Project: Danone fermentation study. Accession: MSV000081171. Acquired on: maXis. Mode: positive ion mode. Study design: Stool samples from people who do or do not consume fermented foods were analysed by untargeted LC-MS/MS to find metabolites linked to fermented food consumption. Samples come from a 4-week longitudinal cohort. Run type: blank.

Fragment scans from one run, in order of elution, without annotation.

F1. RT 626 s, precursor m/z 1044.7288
87.0441:999 320.2253:220 417.2392:202 537.7956:164 886.1466:188 984.4439:244 1001.1840:164 1023.6945:450 1024.1902:798 1024.6840:385 1025.2180:239 1035.5625:160 1040.7042:216 1042.2589:206 1042.7441:164 1042.8928:160 1043.0297:164 1044.7150:708

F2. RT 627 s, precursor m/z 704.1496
81.0324:108 87.0435:285 115.0766:102 117.0902:155 175.1331:141 186.1293:91 215.1409:86 229.1389:107 233.1745:77 257.1613:110 267.1815:85 337.1041:80 365.0759:85 365.1352:999 366.1390:260 374.7425:87 429.2844:84 704.1489:394

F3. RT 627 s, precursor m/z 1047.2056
81.0311:28 87.0429:42 200.1222:39 352.8174:24 355.2574:35 429.2950:24 930.6578:26 956.1816:26 1023.7046:62 1024.2041:67 1024.7064:26 1025.4097:25 1043.2543:28 1044.2245:202 1044.4169:23 1044.7233:232 1045.2308:143 1047.2035:999

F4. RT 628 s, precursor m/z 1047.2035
81.0302:32 87.0447:73 175.1261:28 203.1270:34 204.1294:22 233.1738:22 261.1699:33 517.5021:63 881.5729:22 882.6110:22 1023.7040:70 1024.2091:82 1024.6908:41 1025.2002:30 1044.2178:134 1044.7252:323 1045.2228:134 1047.2050:999

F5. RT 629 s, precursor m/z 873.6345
87.0439:80 198.1266:36 255.1578:41 258.1708:40 337.1019:92 559.5193:999 560.5190:457 561.5209:62 562.5373:33 803.2255:72 841.5446:32 860.4103:31 870.1177:45 870.2731:41 870.6157:93 870.9418:37 871.0973:55 871.6005:37

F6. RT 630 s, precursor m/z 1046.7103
87.0450:132 117.0939:30 203.1308:44 277.1502:25 313.1978:26 331.2146:32 365.1393:29 533.3459:30 563.3837:27 951.6620:36 1023.7090:35 1024.2239:112 1024.7019:108 1025.6980:39 1044.2397:257 1044.7319:216 1045.0670:26 1046.7059:999

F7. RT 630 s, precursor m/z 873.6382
87.0453:35 163.0051:35 184.8891:45 337.0983:45 365.1325:36 559.5210:999 560.4741:53 560.5191:251 561.5254:111 741.8997:42 804.0107:42 821.8893:35 850.0729:36 869.3647:49 870.0936:83 870.5925:42 871.1171:55 871.7316:37

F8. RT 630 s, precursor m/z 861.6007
99.0800:66 117.0943:53 559.5186:103 560.5111:62 737.4960:45 795.5515:67 802.8956:186 803.2233:246 803.5508:195 803.8975:98 804.2280:68 853.5881:55 857.9587:52 858.9514:64 859.2701:191 859.6165:245 859.9485:282 861.6048:999

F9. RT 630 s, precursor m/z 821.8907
81.0318:144 87.0439:168 337.1169:161 559.5286:136 706.5213:127 802.9030:767 803.1584:212 803.2253:877 803.5553:660 803.8930:117 804.2132:163 818.1921:129 818.5410:112 819.5797:129 819.6312:136 819.8898:112 820.2343:763 821.8989:999

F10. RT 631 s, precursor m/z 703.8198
87.0427:217 117.0916:123 200.1235:277 215.1463:96 229.1417:126 233.1715:119 244.1683:93 345.2227:99 365.1401:999 366.1351:183 475.2874:106 561.3651:90 699.9978:104 700.4818:161 701.1494:79 701.2013:97 703.8209:327

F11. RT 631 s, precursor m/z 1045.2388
87.0439:577 88.0468:132 175.1291:121 203.1284:130 261.1771:116 319.2070:121 337.1083:185 458.2866:141 783.1866:116 912.6507:110 951.6534:132 1023.7065:362 1024.1989:381 1024.7078:235 1041.7399:163 1041.7798:155 1042.2476:160 1045.2386:999

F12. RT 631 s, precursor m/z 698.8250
81.0286:244 87.0439:999 117.0892:554 215.1485:229 255.1557:291 258.1726:258 287.1871:330 337.1082:244 365.1451:253 447.2969:311 559.5140:731 560.5230:545 561.5331:239 589.3635:205 675.9562:320 695.4540:268 695.9787:425 696.4703:497

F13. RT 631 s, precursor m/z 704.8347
81.0315:112 87.0437:295 117.0882:94 175.1346:111 186.1250:99 200.1212:75 215.1456:81 229.1400:92 233.1805:95 244.1632:54 267.1740:60 337.1059:68 365.1371:999 366.1469:91 699.1645:75 702.5015:53 702.8383:58 704.8316:255

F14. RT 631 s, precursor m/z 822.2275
87.0445:146 267.1523:109 313.1993:109 337.1020:107 359.1985:118 437.3069:107 802.6893:123 802.8954:584 803.2288:603 803.5512:531 803.8869:294 804.2302:153 818.5916:174 819.2485:141 819.8940:206 820.2362:531 820.5682:473 822.2209:999

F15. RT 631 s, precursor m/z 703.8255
87.0457:289 101.0951:85 117.0909:220 186.1242:134 200.1222:79 215.1470:118 233.1747:125 273.1841:101 302.2035:98 354.2286:106 360.2530:97 365.1360:999 366.1545:97 669.4420:89 699.9703:141 700.4822:141 702.1792:124 703.8217:336

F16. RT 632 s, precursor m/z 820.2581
87.0442:389 115.0772:425 153.1407:345 200.1173:265 244.1808:259 327.1971:247 531.4982:247 559.5087:259 791.5692:271 802.8926:814 803.2192:999 803.5621:518 803.8826:265 815.9103:271 816.0607:993 816.5625:395 816.8669:259 818.5850:333

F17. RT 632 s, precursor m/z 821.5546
87.0420:143 101.0726:124 226.9520:76 337.1078:101 353.8940:94 704.7518:73 787.0307:72 802.8854:381 803.2174:444 803.5670:320 803.8897:141 804.2305:77 818.5507:99 818.6849:66 819.2319:145 819.4279:83 819.9082:208 821.5590:999

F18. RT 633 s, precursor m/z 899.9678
87.0440:103 438.2967:107 496.3446:103 559.5155:579 560.5258:149 803.2313:114 803.5441:114 857.0678:90 879.0940:151 880.6238:82 895.4041:90 895.5867:111 895.6290:120 895.9795:97 896.6748:156 897.9753:128 898.3191:229 899.9662:999

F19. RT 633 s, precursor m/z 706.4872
81.0315:91 87.0442:84 101.0998:33 117.0903:40 186.1204:47 215.1407:32 267.1766:61 273.1882:40 365.1356:631 366.1419:126 603.4117:34 703.5148:27 703.8154:96 704.1512:90 704.4864:126 704.8256:88 704.9691:50 706.4846:999

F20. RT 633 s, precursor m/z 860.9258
99.0798:64 117.0908:59 389.2590:44 467.3111:45 559.5308:48 641.9404:72 699.9818:48 795.5334:51 802.8835:225 803.2255:264 803.5594:262 803.8754:49 853.5939:62 858.5894:67 858.6287:90 858.9414:49 859.2852:101 860.9299:999

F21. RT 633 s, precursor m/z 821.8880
87.0455:212 203.1299:67 235.1753:93 337.1175:69 387.2199:67 727.9835:67 785.1903:86 792.8573:71 797.5569:71 802.8861:386 803.2296:691 803.5591:479 803.8827:208 818.5846:196 819.2465:67 819.9092:320 820.2383:346 821.8981:999

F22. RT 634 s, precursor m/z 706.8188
81.0312:103 87.0444:122 117.0919:78 175.1351:74 186.1223:69 229.1436:65 233.1765:98 273.1932:59 325.2184:70 365.1380:849 366.1380:185 703.8193:58 704.1448:95 704.4883:253 704.8334:134 704.9849:69 705.1612:106 706.8213:999

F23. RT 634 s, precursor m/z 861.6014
87.0442:66 117.0932:65 554.3821:69 621.4247:71 669.4601:57 737.5086:66 802.8962:214 803.2324:233 803.5624:264 803.8996:128 854.5916:91 858.0922:70 858.5743:101 858.6403:71 859.2830:160 859.6161:118 859.9547:213 861.6010:999

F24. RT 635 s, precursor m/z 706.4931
81.0306:34 87.0445:86 99.0802:45 117.0903:77 175.1304:54 215.1417:31 258.1614:29 325.2230:31 337.1028:65 365.1362:912 366.1380:137 380.2494:31 703.8193:87 704.1561:63 704.4913:133 704.8352:153 704.9728:93 706.4879:999

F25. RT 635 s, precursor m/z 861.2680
203.1282:50 447.2977:53 467.3196:49 496.3316:83 641.4409:58 670.9509:64 737.5024:51 802.8901:139 803.2252:178 803.5626:177 803.8768:59 853.5863:60 857.6296:58 858.5790:72 859.2697:124 859.6221:269 859.6994:59 861.2655:999

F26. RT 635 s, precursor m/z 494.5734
90.9758:40 140.9738:16 158.9621:26 167.9352:12 243.3036:12 270.3203:18 328.8872:15 393.7466:13 427.1668:13 429.2777:14 448.7972:13 451.0198:11 452.9838:17 454.9930:12 457.3426:14 471.9386:14 492.5255:12 494.5660:999

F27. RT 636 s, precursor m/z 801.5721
87.0437:131 99.0795:123 175.1315:212 273.1880:114 305.8747:154 380.2542:121 389.2516:209 438.2886:171 447.2905:156 467.3173:127 496.3334:270 496.8367:143 505.3377:171 525.3566:193 583.3965:158 737.5036:209 795.5471:286 801.5713:999

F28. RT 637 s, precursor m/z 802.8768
101.0953:228 117.0919:163 175.1328:111 305.8803:99 325.2195:122 380.2473:98 389.2545:120 447.2944:108 467.3126:151 496.3303:161 496.8335:166 525.3508:125 554.3720:201 583.3909:109 621.4182:102 737.5037:152 795.5527:223 801.2361:999

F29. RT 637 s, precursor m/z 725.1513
87.0433:118 200.1253:118 244.1625:72 262.8952:66 316.2187:69 365.1330:89 495.2665:66 589.3683:64 685.4380:999 686.4379:711 687.4498:88 706.4838:256 715.3911:71 722.1759:69 722.5095:121 723.1593:162 723.5081:204 725.1499:460

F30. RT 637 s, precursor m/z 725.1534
87.0441:260 101.0740:65 229.1445:51 244.1746:54 257.1660:61 337.1090:60 366.1383:56 685.4396:999 686.4396:266 687.4539:87 705.7953:53 706.1536:128 706.4811:90 722.5139:102 723.1743:108 723.5044:239 723.6148:63 725.1486:488

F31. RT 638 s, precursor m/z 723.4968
81.0309:147 87.0449:138 215.1422:56 319.2106:71 337.1075:58 371.2305:60 452.2790:63 456.4930:56 551.3267:85 661.4522:65 685.4366:999 686.4439:303 706.1613:91 714.4758:71 720.4871:91 720.5931:58 721.4954:181 721.5928:118

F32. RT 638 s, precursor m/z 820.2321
81.0320:330 87.0437:559 229.1430:296 337.1056:392 414.2858:268 417.2511:325 524.3497:263 786.0055:210 802.8766:272 803.2242:445 803.5562:579 806.5673:249 816.0668:918 816.5723:335 817.6190:272 817.7436:215 818.5785:272 820.2332:999

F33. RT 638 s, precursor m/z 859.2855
115.0742:286 226.9555:314 409.2739:464 447.2972:272 496.8351:417 554.3770:310 795.5550:323 802.8911:736 803.2241:764 803.5544:806 803.8839:455 804.2330:328 853.5975:586 853.9339:366 855.5670:263 856.2361:281 857.5859:422 859.2797:999

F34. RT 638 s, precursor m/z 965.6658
101.0695:180 118.0959:130 338.1060:130 744.5044:149 802.8860:207 803.2305:145 899.3397:142 921.6185:245 922.6266:207 930.6006:172 938.6529:142 943.6672:142 961.6635:226 962.1764:168 962.6685:180 963.1703:402 963.6789:655 965.6685:999

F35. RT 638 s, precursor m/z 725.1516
87.0431:269 200.1191:126 229.1419:66 258.1698:67 626.4315:61 685.4379:999 686.4417:364 687.4507:104 706.4855:146 706.8013:73 721.5250:96 721.5670:67 722.4995:149 722.6290:81 723.1581:330 723.3467:84 723.5031:340 725.1564:884

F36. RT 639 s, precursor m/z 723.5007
87.0449:274 115.0807:74 200.1206:102 277.1819:107 291.2211:83 315.2049:104 377.2529:76 487.3370:76 591.3796:74 663.4576:100 685.4357:999 686.4432:343 720.4955:125 720.5988:73 721.4547:88 721.5132:147 721.6062:113 723.4997:301

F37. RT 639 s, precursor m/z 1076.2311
145.0921:98 686.8571:76 821.5547:73 905.1171:73 911.9660:88 934.4964:88 947.4321:73 990.1838:115 999.7111:73 1047.2144:98 1052.7015:125 1053.8297:76 1054.7064:73 1073.2675:245 1073.7723:167 1074.1956:122 1074.2670:154 1076.2299:999

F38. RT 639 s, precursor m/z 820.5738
87.0441:749 175.1311:196 226.9556:240 287.1844:278 341.1888:136 583.3961:136 785.5175:196 787.0329:183 802.8875:500 803.2394:487 803.5696:266 816.5801:142 817.1253:158 817.5616:171 817.6273:190 818.5943:348 818.9098:266 820.5645:999

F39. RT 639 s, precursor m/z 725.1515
81.0292:105 87.0447:213 200.1213:39 258.1646:36 325.2115:43 371.2420:39 385.2326:36 421.9614:36 665.4919:38 685.4351:530 686.3885:40 686.4460:227 687.4487:73 706.8216:51 722.5146:89 723.1703:188 723.5037:281 725.1529:999

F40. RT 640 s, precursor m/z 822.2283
81.0318:55 87.0468:240 99.0812:85 117.0940:57 197.1180:62 214.1579:59 315.2035:75 467.3188:55 679.4631:57 685.4456:99 802.8835:174 803.2240:321 803.5656:272 806.5558:106 819.8913:141 820.2362:349 820.5782:376 822.2286:999

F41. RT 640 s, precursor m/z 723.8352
87.0436:572 117.0936:142 200.1259:391 203.1255:169 258.1651:222 295.8570:147 313.2017:163 337.1120:233 365.1362:154 685.4383:999 686.4449:592 720.4898:147 720.8102:244 721.5040:296 721.6237:213 721.8288:151 722.1897:199 723.8364:777

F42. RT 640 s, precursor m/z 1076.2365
87.0433:460 200.1261:223 230.1418:243 261.1710:210 319.2237:210 337.1054:276 559.8710:223 803.9070:217 825.5584:256 977.0259:256 1052.7206:361 1053.2297:309 1053.7423:355 1054.7223:256 1072.1517:269 1073.2483:999 1073.7533:933 1074.2567:907

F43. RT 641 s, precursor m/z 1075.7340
87.0466:50 99.0833:71 117.0889:39 153.9767:46 313.2163:41 319.2086:49 357.1928:39 480.3094:41 627.9443:41 649.4152:51 743.2053:39 989.6553:39 990.9777:48 1023.7056:55 1053.2286:56 1073.2461:239 1073.7478:314 1075.7294:999

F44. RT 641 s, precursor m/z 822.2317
81.0329:75 87.0455:139 175.1368:55 255.1596:55 568.8812:49 802.8981:169 803.1268:50 803.1749:67 803.2277:152 803.5627:172 803.8922:110 818.5938:65 818.6868:52 819.5837:86 819.8938:69 820.2399:233 820.5747:256 822.2268:999

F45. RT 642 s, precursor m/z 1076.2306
87.0443:120 200.1213:54 203.1287:62 399.2344:35 475.2888:40 872.2195:32 1024.6915:55 1052.7417:36 1053.2123:40 1053.7507:38 1054.2460:49 1055.2407:45 1068.1781:36 1072.8051:35 1073.2614:281 1073.7535:164 1074.2502:114 1076.2351:999

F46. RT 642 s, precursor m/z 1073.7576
87.0442:999 198.1078:264 341.1912:248 366.1288:281 415.7362:239 448.1598:248 591.3590:289 649.4213:256 707.4515:256 741.3001:281 803.2240:405 1000.9176:231 1010.0734:264 1052.7118:586 1052.7986:248 1053.2301:297 1056.7168:239 1073.7521:710

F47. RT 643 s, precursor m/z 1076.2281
87.0455:88 203.1300:28 215.1495:22 350.2609:27 523.8574:20 574.8878:21 724.8204:22 899.6315:23 1053.2245:83 1053.7371:24 1071.1635:24 1071.7764:29 1073.2472:205 1073.5713:24 1073.6476:23 1073.7465:168 1074.2677:130 1076.2313:999

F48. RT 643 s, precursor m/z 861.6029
87.0463:59 117.0917:83 175.1346:55 305.8751:51 389.2611:65 467.8092:52 525.8636:57 641.9339:56 802.8907:75 803.2334:103 803.5568:70 803.8943:65 857.5886:49 858.5918:71 859.2717:106 859.6236:309 859.9529:230 861.5997:999

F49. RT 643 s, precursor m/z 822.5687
81.0327:74 87.0450:75 175.1378:64 244.1723:63 466.3127:74 787.5494:58 802.8890:194 803.2258:438 803.5507:203 803.9149:89 806.5443:74 806.9029:64 819.6568:66 819.8983:158 820.2402:201 820.5735:312 820.9194:209 822.5698:999

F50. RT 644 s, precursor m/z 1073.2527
87.0470:374 175.1407:306 203.1325:347 241.1477:245 261.1544:251 499.8506:251 533.3416:251 646.4342:211 679.0494:231 706.4689:211 727.4656:211 822.2458:265 835.0877:265 1006.0217:238 1023.7276:319 1053.2122:442 1071.2667:333 1073.2393:999

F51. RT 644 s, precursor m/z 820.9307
87.0448:999 200.1233:263 203.1263:257 389.2535:355 447.3072:417 737.4966:278 795.5527:376 802.8829:494 803.2205:330 803.5572:360 803.8979:464 816.5728:505 817.2170:294 817.8854:252 818.5650:273 818.6534:309 819.2210:304 819.2700:536

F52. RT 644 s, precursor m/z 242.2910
85.1023:859 87.9758:465 90.9766:465 106.9578:999 135.9909:441

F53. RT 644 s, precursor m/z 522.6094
101.0724:779 182.0019:632 212.8116:514 226.9418:397 229.1341:412 255.0987:412 256.2633:809 270.3173:397 296.1889:368 338.1096:706 356.9378:529 459.0185:412 476.8795:588 478.4459:368 519.3281:676 520.3176:529 520.5450:999 520.5804:573

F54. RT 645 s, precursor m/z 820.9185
87.0436:301 99.0822:257 115.0735:290 233.1788:329 255.1593:262 313.2010:290 345.7238:262 496.8434:335 533.3301:268 537.3579:262 621.4283:285 795.5428:268 802.8899:999 803.2291:893 803.5586:519 803.8858:581 817.6470:318 818.5741:581

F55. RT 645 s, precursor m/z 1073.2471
87.0435:432 99.0833:238 200.1206:134 229.1520:134 322.2239:134 706.4719:134 822.2152:156 879.5982:186 1046.3865:151 1052.7263:303 1053.0624:138 1053.2301:515 1054.2052:130 1068.1199:143 1070.2920:169 1070.4774:134 1070.7478:143 1073.2582:999

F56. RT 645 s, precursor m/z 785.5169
124.0914:205 157.1245:133 175.1284:198 318.2215:150 445.2383:202 532.7775:140 547.0556:140 651.7233:140 725.4990:144 781.5294:202 782.2840:202 782.5437:188 782.8519:376 783.0323:380 783.1946:517 783.5349:999 783.8655:325 785.5173:811

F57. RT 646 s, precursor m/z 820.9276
81.0331:587 87.0452:999 99.0811:978 233.1759:482 261.1802:349 363.9152:433 438.2899:447 679.4724:342 793.5272:363 802.9039:636 803.2191:628 803.5518:894 816.5705:349 817.2011:342 817.5845:342 818.5750:608 818.9329:342 819.2639:440

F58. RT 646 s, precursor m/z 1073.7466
87.0436:179 117.0913:152 145.0899:228 203.1283:200 226.9625:125 425.0294:112 649.4089:158 717.4874:103 765.4938:97 1005.5978:97 1046.7471:152 1052.7235:270 1053.2373:121 1053.7068:125 1054.2491:118 1070.7733:161 1071.7748:194 1073.7560:999

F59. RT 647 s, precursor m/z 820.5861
87.0444:999 117.0888:295 233.1685:314 545.3712:276 554.3804:359 554.8766:320 583.3965:378 737.5018:339 765.2543:269 777.5529:448 795.5402:320 802.8867:576 803.5729:429 816.5596:903 816.8815:423 816.9362:474 817.5479:320 818.9140:301

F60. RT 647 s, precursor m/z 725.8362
81.0317:50 87.0451:100 117.0896:48 175.1319:40 186.1245:53 229.1438:48 258.1649:67 287.1841:52 533.3347:41 685.4349:299 686.4445:159 687.4470:44 722.4992:40 723.1628:237 723.5098:289 723.8472:165 724.1740:113 725.8297:999
